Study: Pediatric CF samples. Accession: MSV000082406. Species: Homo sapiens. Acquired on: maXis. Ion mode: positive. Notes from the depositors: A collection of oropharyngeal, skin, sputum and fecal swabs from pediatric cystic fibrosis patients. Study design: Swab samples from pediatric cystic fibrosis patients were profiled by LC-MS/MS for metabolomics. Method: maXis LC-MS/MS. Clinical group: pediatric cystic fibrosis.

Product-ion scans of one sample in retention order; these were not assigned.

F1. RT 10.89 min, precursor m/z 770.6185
data <- data.frame(mz = c(770.6188, 767.5956, 768.6010, 485.2741, 284.2672, 766.5714, 528.4156, 263.0524, 745.5010, 243.1314),
  h = c(100, 39, 31, 7, 7, 7, 7, 5, 5, 5))

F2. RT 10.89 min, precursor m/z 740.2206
data <- data.frame(mz = c(562.5225, 544.5038, 724.5739, 233.1726, 175.1312, 262.2502, 157.1183, 725.5759, 563.5262, 117.0869),
  h = c(100, 98, 87, 63, 58, 54, 42, 37, 33, 24))

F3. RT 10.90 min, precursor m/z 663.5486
data <- data.frame(mz = c(663.5566, 661.4983, 311.2941, 377.1873, 660.4753, 660.5196, 365.1320, 629.4484, 97.0602, 325.1667),
  h = c(100, 28, 18, 16, 13, 11, 10, 9, 9, 8))

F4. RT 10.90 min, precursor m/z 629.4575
data <- data.frame(mz = c(283.2614, 629.4528, 233.0734, 317.1687, 345.1977, 159.1180, 627.4860, 347.2175, 319.1895, 234.0724),
  h = c(100, 76, 65, 48, 31, 19, 19, 15, 14, 13))

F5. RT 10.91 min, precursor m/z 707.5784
data <- data.frame(mz = c(707.5782, 365.1346, 366.1400, 311.2935, 310.2797, 312.2978, 705.5480, 643.4223, 309.2823, 227.1949),
  h = c(100, 43, 10, 9, 9, 6, 5, 4, 4, 3))

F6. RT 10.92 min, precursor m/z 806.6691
data <- data.frame(mz = c(307.2665, 283.2623, 803.5946, 803.5403, 309.2820, 323.2541, 151.1073, 284.2624, 133.0840, 337.1064),
  h = c(100, 55, 23, 18, 17, 16, 15, 14, 14, 14))

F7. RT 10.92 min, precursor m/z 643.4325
data <- data.frame(mz = c(359.2216, 233.0792, 641.4794, 293.1703, 385.2375, 333.1588, 388.2515, 326.1993, 389.2290, 253.0724),
  h = c(100, 93, 92, 86, 85, 74, 71, 69, 69, 67))

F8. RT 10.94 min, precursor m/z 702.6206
data <- data.frame(mz = c(309.2755, 311.2902, 310.2775, 417.2235, 365.1300, 699.5480, 312.2947, 217.1172, 418.2314, 337.1052),
  h = c(100, 14, 11, 6, 6, 5, 3, 3, 3, 3))

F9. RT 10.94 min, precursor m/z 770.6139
data <- data.frame(mz = c(770.6237, 767.5975, 768.6021, 284.2698, 766.5706, 143.1021, 213.1591, 285.2653, 703.5157, 119.0808),
  h = c(100, 56, 43, 17, 14, 10, 9, 8, 7, 6))

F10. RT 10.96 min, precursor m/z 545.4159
data <- data.frame(mz = c(233.1121, 545.4123, 261.1439, 337.1004, 543.3882, 199.1680, 263.1611, 283.2637, 251.1256, 93.0667),
  h = c(100, 64, 26, 17, 15, 14, 8, 8, 8, 7))

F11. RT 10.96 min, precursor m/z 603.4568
data <- data.frame(mz = c(319.1844, 603.4598, 317.1689, 601.4427, 320.1887, 318.1772, 365.1346, 261.1115, 601.5372, 181.1170),
  h = c(100, 37, 30, 28, 16, 10, 10, 7, 5, 5))

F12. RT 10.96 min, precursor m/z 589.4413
data <- data.frame(mz = c(305.1696, 589.4418, 587.4321, 303.1951, 587.5524, 277.1403, 283.2599, 306.1711, 284.2599, 133.0975),
  h = c(100, 47, 18, 13, 13, 11, 11, 9, 9, 7))

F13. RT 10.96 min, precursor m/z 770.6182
data <- data.frame(mz = c(770.6144, 767.5975, 768.6022, 284.2629, 283.2664, 766.5671, 201.1289, 244.1570, 705.6298, 457.3903),
  h = c(100, 48, 41, 12, 9, 7, 7, 5, 5, 5))

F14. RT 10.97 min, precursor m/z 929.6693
data <- data.frame(mz = c(929.6715, 927.6974, 926.6835, 927.6372, 117.0866, 233.1703, 157.1189, 928.1542, 679.4591, 927.1951),
  h = c(100, 58, 47, 42, 41, 37, 36, 34, 29, 29))

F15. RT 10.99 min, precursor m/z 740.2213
data <- data.frame(mz = c(562.5182, 233.1700, 175.1296, 724.5691, 447.2961, 505.3313, 157.1173, 291.2138, 563.3763, 262.2501),
  h = c(100, 69, 65, 61, 51, 50, 50, 38, 35, 32))

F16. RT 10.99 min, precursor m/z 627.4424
data <- data.frame(mz = c(389.2574, 621.4116, 175.1287, 447.2929, 563.3715, 157.1190, 233.1707, 279.1972, 438.2884, 445.2793),
  h = c(100, 98, 95, 93, 83, 78, 69, 66, 63, 63))

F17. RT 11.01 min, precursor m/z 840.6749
data <- data.frame(mz = c(227.1976, 840.6723, 228.2000, 283.2593, 177.1086, 133.0827, 447.2892, 837.6271, 365.1406, 371.2374),
  h = c(100, 34, 18, 9, 7, 7, 7, 7, 7, 6))

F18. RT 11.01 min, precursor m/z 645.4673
data <- data.frame(mz = c(645.4660, 333.1636, 643.4428, 363.2572, 361.1915, 227.1208, 337.0983, 335.1812, 213.0729, 359.2173),
  h = c(100, 21, 19, 16, 15, 12, 11, 9, 9, 9))

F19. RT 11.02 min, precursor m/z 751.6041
data <- data.frame(mz = c(751.6041, 227.1985, 311.2910, 309.2784, 310.2816, 228.2040, 748.5609, 749.5529, 747.5312, 749.6012),
  h = c(100, 35, 8, 6, 6, 5, 4, 4, 3, 3))

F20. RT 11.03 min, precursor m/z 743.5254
data <- data.frame(mz = c(309.2757, 233.1742, 175.1286, 117.0858, 447.2930, 115.0702, 741.5634, 157.1171, 215.1420, 737.5003),
  h = c(100, 50, 39, 33, 30, 26, 25, 25, 22, 22))

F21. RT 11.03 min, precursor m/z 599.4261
data <- data.frame(mz = c(319.1868, 443.3474, 151.1100, 315.1556, 444.3475, 411.3660, 486.3625, 485.3613, 95.0782, 217.1204),
  h = c(100, 70, 32, 29, 26, 20, 12, 12, 9, 8))

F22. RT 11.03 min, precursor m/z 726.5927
data <- data.frame(mz = c(726.5898, 723.5683, 724.5770, 262.2513, 263.2565, 107.0792, 445.2552, 546.5298, 417.2161, 413.3138),
  h = c(100, 54, 43, 17, 9, 6, 6, 5, 4, 4))

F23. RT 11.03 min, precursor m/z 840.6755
data <- data.frame(mz = c(227.1977, 228.2007, 840.6699, 664.6273, 359.2787, 157.1197, 505.3382, 682.6391, 838.6578, 409.2585),
  h = c(100, 33, 22, 11, 9, 8, 8, 8, 8, 7))

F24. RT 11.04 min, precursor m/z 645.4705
data <- data.frame(mz = c(645.4689, 643.4432, 333.1652, 385.2328, 335.1771, 363.2642, 189.1102, 337.1051, 361.2333, 193.1398),
  h = c(100, 44, 34, 18, 18, 17, 17, 16, 14, 12))

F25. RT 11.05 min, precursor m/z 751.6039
data <- data.frame(mz = c(751.6046, 227.1972, 309.2741, 310.2802, 749.5760, 311.2881, 748.5679, 749.4895, 312.2930, 295.2342),
  h = c(100, 38, 13, 6, 6, 5, 4, 3, 3, 3))

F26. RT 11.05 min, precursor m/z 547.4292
data <- data.frame(mz = c(235.1279, 547.4310, 233.1103, 337.0999, 234.1151, 545.4230, 261.1450, 545.3612, 199.1648, 236.1361),
  h = c(100, 29, 24, 18, 13, 10, 9, 7, 6, 6))

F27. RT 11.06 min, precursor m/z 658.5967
data <- data.frame(mz = c(309.2748, 310.2803, 345.2378, 311.2938, 401.2314, 655.4887, 345.1986, 403.2496, 151.1102, 400.2253),
  h = c(100, 18, 14, 10, 8, 8, 7, 6, 5, 5))

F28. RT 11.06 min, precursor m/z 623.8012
data <- data.frame(mz = c(117.0872, 233.1720, 175.1300, 157.1162, 505.3340, 621.4234, 215.1432, 447.2889, 563.3796, 389.2488),
  h = c(100, 91, 73, 57, 52, 52, 52, 51, 49, 38))

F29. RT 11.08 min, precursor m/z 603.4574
data <- data.frame(mz = c(319.1843, 603.4541, 320.1889, 365.1337, 317.1727, 601.4458, 321.1956, 283.2587, 261.1404, 443.3442),
  h = c(100, 27, 25, 10, 8, 8, 4, 3, 3, 3))

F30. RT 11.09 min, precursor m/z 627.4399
data <- data.frame(mz = c(447.2903, 505.3332, 621.4154, 175.1300, 389.2496, 117.0870, 233.1711, 445.2745, 563.3792, 438.2823),
  h = c(100, 100, 91, 89, 75, 67, 63, 59, 54, 52))

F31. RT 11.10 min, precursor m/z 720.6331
data <- data.frame(mz = c(283.2594, 284.2653, 307.2611, 720.6223, 717.5179, 309.2682, 308.2605, 133.0877, 177.1058, 718.5385),
  h = c(100, 23, 15, 6, 3, 3, 3, 3, 3, 2))

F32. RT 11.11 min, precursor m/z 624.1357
data <- data.frame(mz = c(233.1730, 447.2897, 621.4142, 389.2472, 117.0867, 505.3304, 506.3376, 175.1293, 211.0933, 622.4286),
  h = c(100, 81, 77, 69, 65, 52, 51, 49, 42, 40))

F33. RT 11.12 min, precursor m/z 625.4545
data <- data.frame(mz = c(447.2908, 117.0867, 621.4157, 563.3757, 505.3327, 389.2493, 175.1308, 233.1717, 623.4614, 186.1196),
  h = c(100, 88, 87, 85, 82, 75, 75, 68, 63, 48))

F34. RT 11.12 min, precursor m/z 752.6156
data <- data.frame(mz = c(752.6101, 227.1974, 228.1985, 310.2846, 133.0850, 125.0884, 312.2947, 750.5759, 183.2016, 267.1535),
  h = c(100, 100, 13, 11, 6, 6, 6, 6, 5, 5))

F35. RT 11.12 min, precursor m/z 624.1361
data <- data.frame(mz = c(175.1307, 447.2923, 389.2516, 117.0880, 505.3317, 233.1716, 621.4210, 291.2121, 563.3795, 211.0913),
  h = c(100, 91, 72, 71, 70, 69, 63, 57, 57, 45))

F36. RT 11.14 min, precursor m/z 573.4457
data <- data.frame(mz = c(261.1449, 411.3573, 573.4424, 412.3636, 337.1028, 289.1767, 365.1355, 261.1063, 311.2924, 262.1456),
  h = c(100, 60, 30, 23, 22, 12, 10, 8, 8, 7))

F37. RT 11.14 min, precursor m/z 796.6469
data <- data.frame(mz = c(227.1982, 796.6362, 175.1291, 117.0869, 228.1987, 291.2110, 679.4551, 115.0711, 447.2888, 99.0772),
  h = c(100, 71, 24, 21, 20, 12, 10, 9, 9, 9))

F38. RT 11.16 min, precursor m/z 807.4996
data <- data.frame(mz = c(493.3834, 337.1011, 494.3890, 338.1070, 283.2585, 495.3923, 381.2589, 309.2781, 284.2606, 324.2608),
  h = c(100, 33, 21, 10, 7, 5, 4, 4, 2, 2))

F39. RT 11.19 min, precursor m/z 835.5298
data <- data.frame(mz = c(493.3817, 365.1332, 494.3867, 366.1366, 309.2759, 833.6639, 381.2584, 495.3982, 833.6116, 233.1710),
  h = c(100, 75, 24, 17, 6, 4, 3, 3, 3, 2))

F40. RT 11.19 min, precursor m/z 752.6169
data <- data.frame(mz = c(227.1964, 752.6094, 228.1993, 749.5670, 748.5693, 283.2693, 309.2698, 750.5658, 311.2886, 165.0875),
  h = c(100, 43, 14, 12, 4, 3, 3, 3, 3, 2))

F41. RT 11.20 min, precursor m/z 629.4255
data <- data.frame(mz = c(283.2586, 629.4269, 447.2888, 505.3301, 389.2464, 621.4191, 331.2049, 157.1165, 563.3745, 117.0875),
  h = c(100, 62, 48, 40, 24, 24, 23, 23, 22, 20))

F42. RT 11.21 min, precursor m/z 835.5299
data <- data.frame(mz = c(493.3841, 365.1329, 494.3868, 366.1366, 309.2723, 175.1315, 495.3907, 310.2810, 833.6268, 186.1214),
  h = c(100, 95, 32, 16, 12, 5, 5, 4, 4, 3))

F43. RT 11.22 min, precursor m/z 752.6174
data <- data.frame(mz = c(227.1976, 752.6077, 228.2021, 748.5667, 749.5659, 750.5938, 471.3237, 311.2913, 183.2069, 312.2892),
  h = c(100, 58, 16, 11, 9, 6, 4, 4, 4, 4))

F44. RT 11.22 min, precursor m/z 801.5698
data <- data.frame(mz = c(157.1188, 117.0885, 291.2127, 233.1750, 797.6509, 244.1606, 447.2935, 799.5868, 389.2427, 796.5373),
  h = c(100, 94, 93, 91, 83, 82, 81, 62, 57, 55))

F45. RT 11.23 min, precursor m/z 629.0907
data <- data.frame(mz = c(283.2610, 629.0925, 447.2911, 389.2461, 621.4213, 505.3326, 563.3751, 175.1290, 233.1726, 380.2445),
  h = c(100, 91, 41, 34, 32, 31, 29, 27, 26, 23))

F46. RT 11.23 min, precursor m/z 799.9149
data <- data.frame(mz = c(796.6411, 233.1717, 227.1974, 117.0873, 797.6479, 175.1298, 447.2911, 115.0716, 176.1332, 795.6465),
  h = c(100, 81, 81, 71, 63, 59, 36, 32, 28, 24))

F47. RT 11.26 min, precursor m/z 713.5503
data <- data.frame(mz = c(713.5522, 228.2030, 709.5819, 711.5871, 227.1971, 283.2615, 323.2583, 121.0982, 710.5929, 401.2341),
  h = c(100, 14, 10, 8, 7, 6, 5, 5, 5, 4))

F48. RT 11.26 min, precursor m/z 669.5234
data <- data.frame(mz = c(669.5247, 387.2477, 385.2309, 227.1956, 666.5648, 383.2211, 365.1328, 323.2518, 387.2097, 343.2191),
  h = c(100, 20, 16, 15, 12, 11, 10, 9, 7, 7))

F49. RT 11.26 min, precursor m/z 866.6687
data <- data.frame(mz = c(866.6722, 864.6801, 863.6643, 283.2681, 863.6000, 864.6002, 377.2013, 277.1486, 269.1539, 210.1511),
  h = c(100, 11, 9, 7, 6, 6, 6, 6, 5, 5))

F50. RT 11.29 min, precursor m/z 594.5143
data <- data.frame(mz = c(594.5139, 592.4636, 591.4571, 591.4932, 528.3934, 187.1033, 207.1094, 255.0752, 136.0753, 155.1343),
  h = c(100, 37, 33, 23, 22, 21, 20, 19, 18, 18))

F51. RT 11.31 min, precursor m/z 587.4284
data <- data.frame(mz = c(283.2585, 587.4255, 284.2666, 585.4609, 301.1747, 275.1267, 303.1880, 333.1998, 209.1131, 215.0858),
  h = c(100, 46, 31, 18, 14, 13, 11, 11, 10, 10))

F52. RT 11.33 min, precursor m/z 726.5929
data <- data.frame(mz = c(726.5901, 723.5834, 262.2528, 227.1332, 284.2647, 724.6066, 445.2520, 135.1124, 407.2993, 724.5414),
  h = c(100, 27, 20, 15, 15, 11, 11, 10, 10, 8))

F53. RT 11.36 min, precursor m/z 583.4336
data <- data.frame(mz = c(581.4800, 523.4084, 301.1745, 524.4025, 239.1389, 209.1159, 307.2598, 297.1411, 303.1879, 583.4301),
  h = c(100, 43, 38, 24, 22, 15, 15, 14, 14, 13))

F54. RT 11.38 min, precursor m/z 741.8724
data <- data.frame(mz = c(233.1731, 175.1306, 737.5023, 117.0862, 621.4182, 447.2927, 505.3307, 739.5931, 157.1176, 309.2757),
  h = c(100, 89, 58, 58, 56, 53, 51, 48, 45, 36))

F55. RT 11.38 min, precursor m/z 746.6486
data <- data.frame(mz = c(309.2772, 310.2793, 744.8485, 746.6412, 438.2853, 743.5672, 467.8057, 389.2491, 467.2983, 679.4547),
  h = c(100, 19, 12, 6, 6, 5, 4, 4, 4, 4))

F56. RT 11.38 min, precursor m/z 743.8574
data <- data.frame(mz = c(309.2748, 117.0872, 233.1707, 175.1290, 389.2513, 737.5026, 157.1209, 505.3309, 621.4213, 447.2936),
  h = c(100, 34, 31, 28, 24, 19, 19, 18, 16, 15))

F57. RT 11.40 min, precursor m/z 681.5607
data <- data.frame(mz = c(365.1339, 681.5623, 337.1017, 366.1368, 401.2300, 679.5553, 338.1082, 361.2353, 283.2571, 678.5302),
  h = c(100, 94, 46, 24, 14, 10, 9, 7, 5, 5))

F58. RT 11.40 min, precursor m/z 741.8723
data <- data.frame(mz = c(175.1293, 233.1728, 117.0864, 563.3752, 215.1441, 447.2917, 291.2182, 505.3338, 621.4127, 739.5898),
  h = c(100, 78, 63, 47, 33, 32, 29, 27, 27, 27))

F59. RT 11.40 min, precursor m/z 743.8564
data <- data.frame(mz = c(309.2775, 233.1702, 117.0867, 505.3310, 175.1278, 563.3753, 244.1616, 679.4598, 737.4938, 273.1835),
  h = c(100, 56, 40, 39, 36, 27, 27, 24, 23, 23))

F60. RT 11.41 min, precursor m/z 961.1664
data <- data.frame(mz = c(961.1690, 958.6829, 958.1812, 959.1880, 175.1321, 117.0873, 737.4943, 157.1213, 233.1748, 505.3348),
  h = c(100, 82, 49, 40, 26, 22, 22, 21, 20, 19))

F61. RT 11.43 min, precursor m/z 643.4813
data <- data.frame(mz = c(117.0861, 175.1306, 621.4189, 447.2894, 641.5444, 233.1712, 641.4799, 505.3326, 467.3109, 445.2742),
  h = c(100, 61, 50, 48, 46, 46, 33, 29, 27, 26))

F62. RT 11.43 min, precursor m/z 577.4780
data <- data.frame(mz = c(227.1979, 575.4626, 577.4744, 228.2024, 319.2273, 337.1092, 321.2381, 255.2304, 183.0986, 195.0968),
  h = c(100, 73, 72, 30, 26, 20, 17, 17, 13, 12))

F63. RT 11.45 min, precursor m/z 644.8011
data <- data.frame(mz = c(233.1713, 175.1299, 447.2895, 621.4170, 505.3332, 563.3727, 389.2520, 117.0858, 503.3235, 186.1220),
  h = c(100, 91, 74, 72, 61, 49, 48, 47, 44, 42))

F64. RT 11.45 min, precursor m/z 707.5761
data <- data.frame(mz = c(707.5797, 365.1353, 227.1990, 366.1355, 311.2901, 309.2731, 228.2007, 705.5161, 310.2808, 361.2321),
  h = c(100, 44, 25, 8, 8, 4, 4, 4, 3, 3))

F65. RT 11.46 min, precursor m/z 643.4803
data <- data.frame(mz = c(117.0860, 175.1300, 157.1193, 505.3311, 643.4734, 291.2124, 563.3735, 447.2910, 233.1731, 389.2555),
  h = c(100, 79, 52, 48, 48, 47, 47, 47, 41, 32))

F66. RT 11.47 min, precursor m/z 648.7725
data <- data.frame(mz = c(337.1018, 648.7714, 447.2943, 389.2474, 338.1060, 505.3326, 563.3746, 380.2376, 233.1731, 409.2662),
  h = c(100, 19, 15, 11, 11, 9, 8, 7, 7, 7))

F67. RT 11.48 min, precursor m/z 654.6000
data <- data.frame(mz = c(337.1030, 309.2756, 338.1063, 339.1100, 280.2586, 298.2718, 395.3622, 636.5974, 651.5558, 281.2647),
  h = c(100, 38, 36, 10, 6, 4, 4, 3, 3, 3))

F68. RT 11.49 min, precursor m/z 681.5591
data <- data.frame(mz = c(365.1327, 681.5612, 337.1017, 366.1385, 401.2337, 338.1013, 284.2652, 283.2578, 679.5453, 367.1386),
  h = c(100, 99, 48, 26, 11, 9, 6, 5, 5, 5))

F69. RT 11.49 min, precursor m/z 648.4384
data <- data.frame(mz = c(337.1018, 648.4396, 447.2929, 338.1053, 505.3297, 117.0874, 389.2459, 563.3702, 621.4201, 175.1304),
  h = c(100, 39, 22, 18, 17, 17, 13, 12, 11, 9))

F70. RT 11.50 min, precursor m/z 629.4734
data <- data.frame(mz = c(283.2605, 317.1694, 626.5010, 318.1744, 284.2632, 629.4727, 627.5068, 345.1969, 625.4972, 307.2612),
  h = c(100, 51, 27, 15, 14, 14, 12, 5, 3, 3))

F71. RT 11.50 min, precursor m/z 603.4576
data <- data.frame(mz = c(319.1851, 365.1353, 320.1899, 317.1717, 601.4686, 601.5220, 261.1035, 305.1694, 213.1599, 347.2078),
  h = c(100, 19, 14, 8, 8, 5, 5, 4, 4, 4))

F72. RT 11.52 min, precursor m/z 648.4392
data <- data.frame(mz = c(337.1016, 648.4390, 447.2892, 389.2467, 563.3716, 233.1704, 621.4155, 338.1058, 505.3283, 117.0867),
  h = c(100, 36, 17, 16, 15, 14, 14, 13, 10, 8))

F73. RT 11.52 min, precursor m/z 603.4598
data <- data.frame(mz = c(319.1838, 603.4648, 317.1726, 320.1865, 365.1359, 601.4627, 227.1980, 366.1354, 319.2273, 297.2759),
  h = c(100, 26, 23, 20, 12, 10, 7, 7, 6, 5))

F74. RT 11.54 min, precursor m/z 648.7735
data <- data.frame(mz = c(337.1025, 648.7685, 447.2916, 389.2502, 338.1078, 505.3367, 175.1279, 563.3785, 117.0873, 186.1232),
  h = c(100, 22, 16, 16, 14, 13, 12, 9, 9, 8))

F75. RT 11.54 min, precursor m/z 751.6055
data <- data.frame(mz = c(751.6037, 749.5922, 748.5663, 747.5643, 365.1310, 411.3546, 311.2909, 497.3586, 426.3535, 471.3047),
  h = c(100, 26, 14, 9, 8, 8, 7, 7, 6, 6))

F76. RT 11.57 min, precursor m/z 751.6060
data <- data.frame(mz = c(751.6061, 749.5543, 338.1091, 748.5927, 309.2773, 115.0712, 385.2404, 469.2874, 161.1301, 111.0795),
  h = c(100, 38, 18, 13, 12, 11, 11, 10, 10, 9))

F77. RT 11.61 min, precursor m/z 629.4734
data <- data.frame(mz = c(283.2596, 317.1691, 629.4727, 626.5043, 345.1983, 318.1740, 627.5068, 320.7284, 627.4522, 284.2638),
  h = c(100, 90, 24, 21, 15, 10, 8, 7, 7, 6))

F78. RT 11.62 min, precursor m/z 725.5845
data <- data.frame(mz = c(725.5891, 723.5625, 227.1959, 385.2290, 397.3788, 121.0703, 657.5174, 360.2195, 395.3639, 690.6692),
  h = c(100, 19, 16, 15, 11, 10, 8, 7, 7, 7))

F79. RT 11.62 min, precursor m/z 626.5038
data <- data.frame(mz = c(317.1699, 626.5033, 195.0972, 345.2012, 183.0985, 213.1104, 295.1870, 147.1117, 139.0702, 139.1082),
  h = c(100, 55, 28, 22, 20, 20, 12, 8, 7, 6))

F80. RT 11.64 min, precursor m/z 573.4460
data <- data.frame(mz = c(227.1972, 261.1414, 337.1056, 365.1331, 263.1598, 573.4455, 283.2658, 287.1643, 284.2686, 259.1335),
  h = c(100, 33, 26, 18, 17, 17, 15, 11, 10, 9))

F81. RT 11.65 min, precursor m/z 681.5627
data <- data.frame(mz = c(365.1333, 681.5644, 337.1029, 366.1372, 338.1043, 283.2647, 284.2662, 679.5365, 367.1379, 209.1187),
  h = c(100, 65, 49, 26, 12, 7, 6, 5, 5, 4))

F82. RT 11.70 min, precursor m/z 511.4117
data <- data.frame(mz = c(227.1371, 511.4124, 365.1293, 256.2662, 228.1414, 124.0847, 283.2639, 173.1287, 457.2553, 145.0958),
  h = c(100, 36, 10, 9, 9, 8, 7, 7, 6, 6))

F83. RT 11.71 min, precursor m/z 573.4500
data <- data.frame(mz = c(227.1986, 261.1442, 291.1891, 337.1023, 573.4485, 365.1352, 233.1106, 261.1127, 162.9923, 235.1391),
  h = c(100, 28, 24, 22, 18, 16, 11, 11, 5, 5))

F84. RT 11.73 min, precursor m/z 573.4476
data <- data.frame(mz = c(227.1997, 233.1124, 291.1922, 337.0983, 261.1460, 573.4528, 261.1084, 283.2638, 263.1616, 338.1042),
  h = c(100, 65, 35, 32, 27, 25, 24, 15, 9, 8))

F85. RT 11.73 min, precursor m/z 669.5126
data <- data.frame(mz = c(385.2348, 669.5099, 365.1380, 666.5704, 667.5601, 667.4478, 667.1049, 386.2345, 325.1968, 159.1097),
  h = c(100, 79, 66, 43, 28, 27, 25, 25, 22, 20))

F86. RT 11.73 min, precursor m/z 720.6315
data <- data.frame(mz = c(283.2589, 284.2646, 717.5289, 337.1052, 718.5535, 325.2757, 227.1980, 309.2762, 149.0958, 433.2492),
  h = c(100, 20, 17, 13, 12, 12, 12, 11, 11, 8))

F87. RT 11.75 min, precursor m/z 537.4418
data <- data.frame(mz = c(537.4467, 227.1337, 535.4578, 282.2764, 256.2637, 283.2733, 281.2712, 261.1080, 478.0862, 535.3369),
  h = c(100, 5, 5, 5, 3, 3, 3, 2, 2, 2))

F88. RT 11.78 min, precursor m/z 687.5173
data <- data.frame(mz = c(403.2426, 685.5049, 687.5102, 401.2263, 684.5430, 667.4543, 402.2329, 404.2412, 685.4348, 401.2596),
  h = c(100, 51, 32, 25, 16, 15, 11, 11, 11, 11))

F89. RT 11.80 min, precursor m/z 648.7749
data <- data.frame(mz = c(337.1031, 338.1070, 648.7725, 447.2918, 645.5002, 646.4765, 175.1305, 255.1549, 467.3148, 621.4080),
  h = c(100, 14, 7, 5, 4, 3, 3, 3, 3, 2))

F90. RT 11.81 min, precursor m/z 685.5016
data <- data.frame(mz = c(403.2408, 683.5441, 401.2240, 685.5016, 682.5670, 683.4854, 371.2476, 367.1468, 443.3459, 664.6304),
  h = c(100, 72, 64, 64, 61, 23, 20, 19, 19, 19))

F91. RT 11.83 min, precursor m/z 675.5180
data <- data.frame(mz = c(365.1344, 283.2603, 675.5132, 337.1022, 284.2636, 673.5160, 389.2290, 388.2526, 563.3890, 307.2532),
  h = c(100, 52, 41, 35, 17, 12, 9, 5, 5, 4))

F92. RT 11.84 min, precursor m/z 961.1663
data <- data.frame(mz = c(958.6884, 961.1600, 958.1783, 959.2197, 273.1775, 233.1754, 115.0716, 795.5400, 957.6881, 679.4526),
  h = c(100, 93, 88, 76, 59, 54, 46, 42, 40, 38))

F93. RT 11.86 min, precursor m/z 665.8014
data <- data.frame(mz = c(663.5513, 621.4181, 233.1752, 447.2977, 505.3353, 115.0717, 117.0880, 563.3719, 273.1980, 291.2148),
  h = c(100, 8, 6, 6, 6, 6, 5, 5, 4, 4))

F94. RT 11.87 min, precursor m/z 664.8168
data <- data.frame(mz = c(117.0881, 175.1298, 157.1178, 389.2491, 447.2932, 505.3304, 233.1724, 115.0706, 621.4168, 185.1140),
  h = c(100, 91, 63, 62, 56, 51, 44, 42, 37, 34))

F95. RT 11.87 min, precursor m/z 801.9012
data <- data.frame(mz = c(175.1297, 233.1731, 215.1439, 117.0889, 799.6031, 157.1185, 186.1232, 467.3034, 99.0813, 309.2747),
  h = c(100, 57, 42, 38, 35, 32, 30, 29, 28, 27))

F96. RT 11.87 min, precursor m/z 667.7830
data <- data.frame(mz = c(664.5529, 665.5641, 667.7779, 365.1329, 447.2890, 409.2596, 525.3539, 563.3744, 621.4165, 389.2512),
  h = c(100, 90, 68, 43, 28, 24, 24, 23, 23, 22))

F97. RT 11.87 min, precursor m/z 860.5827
data <- data.frame(mz = c(792.5912, 793.5913, 794.6003, 857.6268, 179.1015, 858.5981, 291.2345, 219.1895, 524.3422, 173.1286),
  h = c(100, 32, 25, 14, 13, 10, 10, 9, 8, 8))

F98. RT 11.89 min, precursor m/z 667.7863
data <- data.frame(mz = c(667.7871, 664.5508, 665.5665, 117.0877, 365.1336, 621.4109, 447.2885, 389.2525, 563.3683, 503.3134),
  h = c(100, 89, 87, 45, 38, 31, 29, 27, 27, 27))

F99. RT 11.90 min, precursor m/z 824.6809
data <- data.frame(mz = c(255.2289, 824.6697, 297.2759, 256.2281, 821.6460, 821.5983, 511.2935, 822.6388, 415.2814, 822.5471),
  h = c(100, 38, 14, 13, 11, 10, 9, 9, 9, 9))

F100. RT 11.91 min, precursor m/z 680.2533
data <- data.frame(mz = c(365.1338, 337.1009, 366.1375, 338.1048, 283.2588, 284.2628, 367.1367),
  h = c(100, 46, 26, 12, 10, 5, 5))
